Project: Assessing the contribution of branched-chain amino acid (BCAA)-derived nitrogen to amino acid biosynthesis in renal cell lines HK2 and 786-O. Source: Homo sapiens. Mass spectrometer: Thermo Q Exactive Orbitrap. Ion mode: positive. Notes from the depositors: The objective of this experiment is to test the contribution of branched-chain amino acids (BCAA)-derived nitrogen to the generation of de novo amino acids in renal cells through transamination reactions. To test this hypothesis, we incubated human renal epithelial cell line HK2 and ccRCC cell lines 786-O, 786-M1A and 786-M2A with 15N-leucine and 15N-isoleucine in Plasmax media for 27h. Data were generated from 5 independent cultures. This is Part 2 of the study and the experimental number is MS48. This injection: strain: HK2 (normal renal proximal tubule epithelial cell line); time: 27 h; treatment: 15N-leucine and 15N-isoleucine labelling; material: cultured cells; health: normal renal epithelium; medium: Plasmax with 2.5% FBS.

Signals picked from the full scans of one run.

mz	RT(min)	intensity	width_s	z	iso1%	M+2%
84.044	4.27	1.6e6	19	-	-	-
204.132	4.29	2.5e6	20	-	-	-
163.072	4.29	2.0e6	17	-	-	-
83.060	4.31	2.6e6	52	-	-	-
204.115	4.31	2.4e6	18	-	-	-
118.081	4.33	2.6e6	14	-	-	-
114.091	4.33	2.5e6	10	-	-	-
118.072	4.33	2.2e6	6	-	-	-
118.073	4.40	2.4e6	6	-	-	-
118.081	4.42	5.4e6	15	-	-	-
119.083	4.42	2.4e6	17	-	-	-
118.086	4.46	6.7e8	18	1	0	-
119.089	4.46	3.6e7	15	1	2	-
235.164	4.46	3.0e6	11	1	13	-
257.146	4.48	1.6e6	13	-	-	-
84.044	4.48	1.4e6	15	-	-	-
86.096	4.55	3.3e6	25	-	-	-
118.099	4.59	1.6e6	8	-	-	-
133.105	4.59	1.6e6	6	1	7	-
86.096	4.65	2.6e6	9	-	-	-
248.148	4.70	8.7e6	21	1	12	1
83.060	4.74	1.9e6	8	-	-	-
133.031	4.76	3.6e6	12	1	6	5
150.058	4.78	1.3e7	19	1	5	4
119.089	4.93	1.3e6	13	-	-	-
104.070	5.00	5.8e6	33	1	5	-
101.071	5.00	1.5e6	22	-	-	-
234.076	5.02	4.2e6	81	1	8	-
205.096	5.10	3.8e7	20	1	12	-
188.070	5.10	2.6e7	20	1	12	1
159.091	5.12	1.7e6	22	1	9	-
83.060	5.27	2.1e6	25	-	-	-
142.159	5.38	2.0e7	18	1	0	-
146.980	5.38	4.2e6	74	-	-	-
114.091	5.38	3.0e6	86	-	-	-
143.162	5.38	2.0e6	18	1	4	-
111.066	5.38	1.8e6	79	-	-	-
141.113	5.38	1.3e6	62	-	-	-
101.071	5.44	1.7e6	34	-	-	-
83.060	5.51	2.1e6	6	-	-	-
111.066	5.53	1.7e6	40	-	-	-
128.143	5.63	1.7e6	18	1	9	-
80.131	5.66	5.9e6	9	-	-	-
83.060	5.66	2.1e6	5	-	-	-
119.089	5.70	1.6e6	9	1	9	-
104.070	5.81	5.6e6	11	-	-	-
119.083	5.81	3.7e6	21	1	6	-
190.107	5.81	3.1e6	103	1	10	-
126.136	5.83	9.0e7	19	1	6	1
118.086	5.83	3.4e7	22	1	6	1
80.131	5.83	1.1e7	10	1	5	-
194.084	5.83	8.1e6	72	1	8	5
171.112	5.83	6.9e6	220	-	-	-
125.130	5.83	2.3e6	15	-	-	-
167.162	5.83	1.9e6	16	1	7	-
101.071	5.83	1.8e6	57	-	-	-
80.131	5.89	9.6e6	11	-	-	-
364.267	5.89	1.6e6	15	1	18	-
170.092	5.96	5.4e6	21	1	9	-
124.087	5.98	2.4e6	212	-	-	-
130.159	5.98	2.3e6	21	1	10	-
116.070	6.00	2.1e8	6	1	6	-
116.057	6.06	2.3e6	5	-	-	-
116.070	6.14	6.5e8	9	-	-	-
354.201	6.16	1.4e6	33	1	18	-
83.060	6.19	2.9e6	42	-	-	-
116.103	6.21	1.5e6	10	-	-	-
116.057	6.23	2.9e6	13	1	16	-
116.104	6.23	1.8e6	28	-	-	-
116.078	6.23	1.5e6	19	-	-	-
116.070	6.27	9.2e8	8	-	-	-
84.044	6.27	1.6e6	42	-	-	-
117.067	6.29	5.4e7	29	1	5	-
231.133	6.29	2.8e6	22	-	-	-
327.157	6.31	6.4e6	27	-	-	-
116.070	6.33	8.7e8	10	1	6	-
157.097	6.33	4.6e6	30	-	-	-
138.052	6.33	2.0e6	24	-	-	-
160.034	6.35	1.6e6	24	-	-	-
116.060	6.38	2.0e6	20	-	-	-
116.063	6.38	1.7e6	14	-	-	-
116.083	6.40	4.2e6	15	1	7	-
116.106	6.40	2.3e6	20	-	-	-
194.047	6.40	1.8e6	22	-	-	-
116.058	6.42	3.9e6	27	1	11	-
116.066	6.44	5.9e6	14	-	-	-
83.060	6.44	2.7e6	10	1	9	-
116.067	6.50	3.8e6	10	-	-	-
83.060	6.67	2.2e6	13	-	-	-
117.074	6.84	1.7e6	11	-	-	-
117.067	6.84	1.6e6	8	-	-	-
83.060	6.92	1.8e6	5	-	-	-
100.112	6.98	1.4e6	79	-	-	-
162.112	7.05	5.3e8	11	-	-	-
712.064	7.07	1.8e6	31	-	-	-
448.049	7.09	2.6e6	35	-	-	-
554.055	7.09	1.4e6	26	-	-	-
285.046	7.09	1.4e6	38	-	-	-
340.046	7.11	3.0e6	39	-	-	-
336.052	7.11	2.1e6	39	-	-	-
